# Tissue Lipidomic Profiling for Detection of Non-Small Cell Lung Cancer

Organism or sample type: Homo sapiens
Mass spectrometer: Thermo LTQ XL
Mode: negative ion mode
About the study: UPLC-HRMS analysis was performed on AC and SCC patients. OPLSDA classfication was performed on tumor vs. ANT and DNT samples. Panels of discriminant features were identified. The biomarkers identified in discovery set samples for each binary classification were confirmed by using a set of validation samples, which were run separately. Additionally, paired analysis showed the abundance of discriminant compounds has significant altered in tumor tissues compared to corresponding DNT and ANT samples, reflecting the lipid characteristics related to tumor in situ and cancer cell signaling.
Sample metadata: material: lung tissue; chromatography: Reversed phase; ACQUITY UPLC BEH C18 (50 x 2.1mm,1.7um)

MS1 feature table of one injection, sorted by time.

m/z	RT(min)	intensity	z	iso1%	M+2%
616.396	2.07	1.2e5	-	-	-
740.449	2.07	1.2e5	-	-	-
135.969	2.07	1.1e5	-	-	-
913.507	2.07	1.1e5	-	-	-
768.446	2.07	1.1e5	-	-	-
181.070	2.07	1.0e5	-	-	-
633.396	2.07	9.4e4	-	-	-
896.528	2.07	8.9e4	-	-	-
638.381	2.11	6.3e5	1	35	-
858.512	2.11	6.2e5	1	68	-
835.509	2.11	5.7e5	-	-	-
833.496	2.11	5.0e5	1	82	-
851.506	2.11	5.0e5	-	-	-
565.377	2.11	4.8e5	-	-	-
766.465	2.11	4.6e5	1	45	-
668.393	2.11	4.5e5	1	56	-
853.519	2.11	4.3e5	-	-	-
547.340	2.11	4.1e5	-	-	-
682.408	2.11	4.1e5	-	-	-
915.521	2.11	3.7e5	-	-	-
676.397	2.11	3.3e5	1	57	-
824.507	2.11	3.2e5	-	-	-
806.459	2.11	3.1e5	-	-	-
712.418	2.11	3.1e5	1	49	-
764.448	2.11	2.8e5	1	51	-
670.408	2.11	2.7e5	1	33	-
515.350	2.11	2.7e5	-	-	-
666.413	2.11	2.7e5	-	-	-
783.483	2.11	2.7e5	-	-	-
696.423	2.11	2.6e5	-	-	-
694.407	2.11	2.5e5	1	38	-
866.517	2.11	2.5e5	-	-	-
875.505	2.11	2.4e5	-	-	-
479.337	2.11	2.4e5	-	-	-
902.539	2.11	2.4e5	-	-	-
447.347	2.11	2.3e5	-	-	-
886.544	2.11	2.2e5	-	-	-
477.303	2.11	2.1e5	-	-	-
437.303	2.11	2.0e5	-	-	-
686.438	2.11	2.0e5	-	-	-
610.350	2.11	1.9e5	-	-	-
876.522	2.11	1.8e5	1	78	-
325.184	2.11	1.8e5	-	-	-
901.524	2.11	1.8e5	-	-	-
623.412	2.11	1.7e5	-	-	-
592.396	2.11	1.7e5	-	-	-
618.413	2.11	1.6e5	-	-	-
838.486	2.11	1.6e5	-	-	-
807.480	2.11	1.6e5	-	-	-
815.491	2.11	1.5e5	-	-	-
478.329	2.11	1.5e5	-	-	-
742.466	2.11	1.5e5	-	-	-
756.480	2.11	1.4e5	-	-	-
294.179	2.11	1.4e5	-	-	-
688.418	2.11	1.3e5	-	-	-
718.464	2.11	1.2e5	-	-	-
539.430	2.11	1.1e5	-	-	-
435.347	2.11	1.1e5	-	-	-
738.435	2.11	1.1e5	-	-	-
712.453	2.11	1.0e5	-	-	-
910.546	2.11	9.4e4	-	-	-
714.398	2.11	9.4e4	-	-	-
687.406	2.11	7.1e4	-	-	-
836.509	2.12	5.9e5	1	55	-
126.903	2.12	5.7e5	-	-	-
838.522	2.12	5.6e5	1	59	-
139.005	2.12	4.6e5	-	-	-
809.496	2.12	4.6e5	-	-	-
678.436	2.12	3.6e5	-	-	-
774.491	2.12	3.0e5	-	-	-
668.427	2.12	2.9e5	1	52	-
868.534	2.12	2.9e5	-	-	-
842.518	2.12	2.8e5	-	-	-
761.497	2.12	2.8e5	-	-	-
860.527	2.12	2.7e5	-	-	-
726.434	2.12	2.6e5	-	-	-
708.423	2.12	2.6e5	-	-	-
281.248	2.12	2.5e5	-	-	-
596.392	2.12	2.5e5	1	55	-
710.438	2.12	2.5e5	-	-	-
790.461	2.12	2.3e5	1	53	-
433.331	2.12	2.1e5	-	-	-
507.310	2.12	2.1e5	-	-	-
462.325	2.12	2.0e5	-	-	-
660.425	2.12	1.9e5	-	-	-
311.168	2.12	1.8e5	-	-	-
678.409	2.12	1.7e5	-	-	-
397.331	2.12	1.6e5	-	-	-
888.560	2.12	1.3e5	-	-	-
883.553	2.12	1.3e5	-	-	-
423.347	2.12	1.3e5	-	-	-
754.429	2.12	1.2e5	-	-	-
119.023	2.12	1.1e5	-	-	-
870.549	2.12	1.1e5	-	-	-
271.227	2.12	1.0e5	-	-	-
435.287	2.12	9.8e4	-	-	-
115.002	2.12	8.8e4	-	-	-
642.411	2.12	7.4e4	-	-	-
471.332	2.14	6.2e5	1	26	-
488.340	2.14	3.2e5	1	37	-
